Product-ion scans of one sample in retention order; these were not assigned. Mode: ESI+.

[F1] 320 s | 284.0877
mz,intensity
57.072,10
60.039,3
60.085,26
69.073,18
71.087,9
71.106,4
79.054,5
96.081,19
114.088,11
164.147,13
166.156,9
178.172,21
206.190,100
209.217,3
220.204,6
224.207,15
225.918,2

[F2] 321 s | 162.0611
mz,intensity
41.037,13
41.054,3
43.020,100
43.065,7
44.054,10
57.037,10
58.066,85
59.075,54
60.082,40
77.039,12
77.084,3
85.027,28
85.062,5
131.072,31
146.099,20

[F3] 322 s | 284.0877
mz,intensity
60.083,42
79.054,11
97.068,23
114.096,28
150.133,20
150.168,5
164.144,5
206.194,100
206.842,14
220.197,53
220.264,6

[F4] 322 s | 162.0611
mz,intensity
43.020,95
45.057,86
57.037,4
58.067,100
59.075,22
60.081,45
102.090,8
103.046,6
145.091,3
146.100,23
155.132,2

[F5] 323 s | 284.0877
mz,intensity
41.043,12
57.073,22
69.070,69
71.086,13
96.081,27
96.122,3
114.091,13
125.128,5
206.191,100
220.206,28

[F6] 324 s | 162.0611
mz,intensity
43.019,65
43.052,6
44.050,9
45.060,78
57.033,11
58.066,89
59.075,48
60.082,100
85.033,24
85.080,3
85.121,3
102.101,7
106.068,4

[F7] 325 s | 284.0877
mz,intensity
79.058,20
79.093,4
96.082,8
98.099,34
114.090,65
114.141,8
206.196,100
209.147,11
220.208,15
220.281,4

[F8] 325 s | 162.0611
mz,intensity
42.035,11
42.057,2
43.020,100
45.062,13
57.035,14
58.067,39
59.075,9
60.084,25
85.025,6

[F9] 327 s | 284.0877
mz,intensity
69.073,54
71.083,11
79.056,34
96.080,11
113.105,32
114.093,100
122.094,9
192.013,3
206.179,16
207.008,6
207.045,4

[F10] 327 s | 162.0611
mz,intensity
43.020,100
43.902,4
44.049,11
44.069,3
45.059,15
57.033,18
57.061,3
58.067,89
59.073,18
60.082,38

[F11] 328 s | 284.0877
mz,intensity
41.041,48
60.081,59
69.070,42
71.089,17
107.085,4
114.094,75
115.095,7
119.125,7
140.956,5
157.082,4
206.197,100
209.999,11

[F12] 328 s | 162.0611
mz,intensity
41.035,17
43.020,73
44.053,44
45.058,43
57.033,18
57.085,3
58.068,79
60.083,100
102.088,26
146.097,27
146.174,3
147.104,10

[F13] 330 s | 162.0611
mz,intensity
43.019,60
43.066,3
45.058,16
58.067,100
59.075,38
60.082,36
85.026,4

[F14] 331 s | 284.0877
mz,intensity
57.074,15
60.081,41
79.054,19
113.109,14
114.093,100
124.110,32
174.078,25
206.196,53
220.203,29

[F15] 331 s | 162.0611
mz,intensity
43.022,38
44.998,10
45.055,9
58.068,100
59.074,20
60.082,32
61.030,29
102.093,10
146.095,20

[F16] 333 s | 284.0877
mz,intensity
70.073,20
79.056,34
113.111,38
114.092,100
206.186,12

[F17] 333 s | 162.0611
mz,intensity
41.037,12
43.020,100
44.049,24
45.060,37
57.032,13
58.066,49
59.074,13
60.082,40
85.028,5
99.026,11
102.094,12

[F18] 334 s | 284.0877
mz,intensity
43.022,10
55.055,36
56.049,39
69.075,29
108.080,17
113.107,44
114.095,100
121.107,3
206.192,60
228.158,21

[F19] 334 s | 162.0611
mz,intensity
43.017,76
43.052,4
44.048,21
58.066,100
59.076,41
60.083,47

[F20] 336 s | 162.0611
mz,intensity
43.020,100
43.065,5
45.055,21
58.067,53
59.074,22
60.084,11
146.096,10

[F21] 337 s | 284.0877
mz,intensity
91.061,10
94.072,11
94.094,4
94.115,3
97.099,13
106.066,28
114.093,100
117.953,5
121.104,19
121.142,4
122.101,5
143.071,22
206.190,22

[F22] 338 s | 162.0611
mz,intensity
43.020,40
44.051,19
44.072,3
45.058,34
57.033,57
57.087,4
58.069,100
58.955,4
59.071,49
60.082,35
102.093,18

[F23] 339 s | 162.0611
mz,intensity
43.019,100
43.063,4
45.059,13
57.037,16
58.066,51
60.085,24
110.980,5
146.101,29

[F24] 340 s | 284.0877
mz,intensity
54.893,9
57.072,14
77.041,19
97.066,27
113.111,9
114.092,100
164.138,29
168.062,13
204.830,9
206.186,38
224.212,6
254.100,9

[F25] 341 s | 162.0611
mz,intensity
43.019,100
43.062,6
45.059,61
57.034,58
59.077,12
60.080,33

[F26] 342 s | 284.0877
mz,intensity
57.071,18
85.084,10
96.085,39
114.091,100
164.144,24
232.148,4

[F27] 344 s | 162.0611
mz,intensity
43.019,100
43.051,15
44.051,60
45.062,60
58.067,45
102.087,33
129.057,20
146.098,6
147.085,6

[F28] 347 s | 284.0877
mz,intensity
40.962,16
44.012,18
60.076,23
69.068,13
71.085,38
96.080,6
114.092,100
117.857,4
149.128,16
220.205,8

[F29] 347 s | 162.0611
mz,intensity
43.017,60
43.064,4
56.051,14
57.034,16
58.067,100
60.082,29
102.090,30
131.070,13
131.101,5

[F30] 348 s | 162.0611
mz,intensity
41.037,53
43.019,27
44.050,10
45.057,26
58.066,100
59.076,66
60.084,47
137.841,6
142.931,13

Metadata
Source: Colostethus imbricolus
Instrument: 6520 Quadrupole Time-of-Flight LC/MS
Method: 30 min gradient
Material: skin
Project: Colostethus imbricolus - SBCN column
Repository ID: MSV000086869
